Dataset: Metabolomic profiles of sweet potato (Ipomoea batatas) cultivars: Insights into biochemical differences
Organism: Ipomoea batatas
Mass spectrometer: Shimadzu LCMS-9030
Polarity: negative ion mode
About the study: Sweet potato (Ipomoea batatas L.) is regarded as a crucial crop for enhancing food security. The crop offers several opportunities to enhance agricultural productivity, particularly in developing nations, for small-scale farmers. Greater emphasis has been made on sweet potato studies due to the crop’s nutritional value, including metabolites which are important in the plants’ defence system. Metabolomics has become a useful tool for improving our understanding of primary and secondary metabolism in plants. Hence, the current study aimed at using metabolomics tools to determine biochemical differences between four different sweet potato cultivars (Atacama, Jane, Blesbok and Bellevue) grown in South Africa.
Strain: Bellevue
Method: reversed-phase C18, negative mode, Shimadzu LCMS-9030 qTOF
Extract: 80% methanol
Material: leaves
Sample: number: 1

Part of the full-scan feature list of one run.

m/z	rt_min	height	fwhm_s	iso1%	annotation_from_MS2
367.153	4.38	8.2e3	7	-
573.258	4.38	5.0e3	5	43
409.167	4.38	4.6e3	1	-
400.183	4.39	4.1e3	7	-
572.255	4.39	1.5e4	5	-
663.267	4.39	7.4e3	9	45
665.283	4.40	5.2e4	6	38	C33H45O14-
621.293	4.41	1.6e4	7	36	C32H45O12-
369.169	4.42	1.8e4	7	-
579.283	4.43	1.1e4	6	36
549.235	4.44	5.9e3	5	37
523.277	4.45	6.3e3	5	-
479.197	4.46	2.1e4	10	-
492.298	4.46	1.1e4	5	34	C27H42NO7-
480.200	4.48	5.9e3	9	43
487.256	4.48	9.5e4	10	27
553.228	4.48	4.5e3	8	-
443.230	4.50	4.1e3	7	30
445.245	4.50	1.8e4	11	24
403.198	4.50	1.6e4	5	24
361.187	4.53	5.2e3	6	-
343.002	4.53	4.4e3	2	-
425.040	4.54	1.6e4	7	-
485.240	4.54	9.0e3	7	-
869.070	4.54	5.4e3	5	39
423.040	4.55	1.9e5	7	21	C18H15O10S-
491.028	4.55	6.5e3	7	-
445.022	4.55	4.9e3	6	26
327.218	4.55	8.3e3	6	25
225.072	4.58	3.9e3	6	-
343.003	4.58	4.1e3	1	-
214.153	4.63	6.4e3	5	-
213.150	4.64	4.7e4	5	-
643.172	4.64	6.9e3	7	-
461.017	4.67	4.0e3	8	23	C18H14NaO11S-
393.029	4.68	9.4e4	8	20	C17H13O9S-
647.273	4.68	4.2e4	13	36	C33H43O13-
603.283	4.68	1.5e4	14	40
645.257	4.69	6.1e3	6	45
519.225	4.72	1.4e4	6	-
563.215	4.72	2.9e4	5	32	C28H35O12-
520.228	4.73	4.2e3	6	32
479.206	4.74	1.3e4	8	26
561.272	4.76	1.4e4	14	33	C30H41O10-
207.139	4.78	6.1e3	5	17
477.214	4.80	1.2e4	6	27
293.176	4.87	1.5e4	5	20
239.088	4.96	4.9e3	7	14
553.228	4.97	4.8e3	6	-
487.256	4.98	9.2e4	6	28
489.262	4.99	5.5e3	6	-
445.245	5.05	1.4e4	6	27
647.272	5.13	8.7e3	5	-	C33H43O13-
521.277	5.22	4.4e3	11	33
493.222	5.27	6.1e4	9	25
561.210	5.27	4.9e3	9	28
286.239	5.39	4.2e3	6	-
309.207	5.41	5.6e3	6	-
447.240	5.46	1.0e4	6	-
449.255	5.48	7.8e3	5	30	C25H37O7-
325.202	5.52	5.7e3	7	26
471.261	5.74	5.1e3	6	31
293.212	6.00	2.2e4	6	22
493.282	6.05	7.5e3	6	-
719.351	6.05	7.1e3	6	-
461.255	6.05	7.0e3	6	-
463.270	6.08	7.0e3	5	-
719.223	6.09	5.6e3	6	-
557.298	6.16	1.2e4	3	32
723.288	6.20	4.2e3	1	-
714.340	6.20	1.1e4	15	31
722.126	6.21	3.9e3	5	78
722.371	6.21	2.8e5	15	28
675.362	6.21	1.1e5	14	-
711.338	6.21	7.5e4	15	38
721.478	6.21	1.3e4	5	-
721.510	6.21	8.1e3	5	-
721.543	6.21	7.5e3	6	-
721.574	6.21	6.9e3	6	-
723.103	6.21	4.2e3	14	33
722.031	6.22	4.4e3	4	-
721.607	6.22	4.1e3	6	-
738.357	6.22	7.0e3	14	41
722.590	6.23	4.4e3	6	-
772.363	6.23	4.3e3	7	-
723.138	6.23	4.2e3	3	-
773.338	6.24	1.3e4	17	-
711.502	6.24	3.9e3	2	-
697.368	6.29	4.0e3	3	32
557.298	6.30	9.0e3	3	33
795.302	6.32	5.5e3	16	35
805.320	6.32	5.4e3	15	43
789.355	6.32	2.8e4	16	40
774.342	6.33	5.2e3	16	-
711.500	6.33	4.0e3	3	-
775.287	6.33	6.8e3	15	-
722.029	6.33	4.5e3	4	-
721.368	6.34	5.1e5	16	-
676.365	6.34	4.0e4	15	-
771.359	6.34	1.1e4	14	-
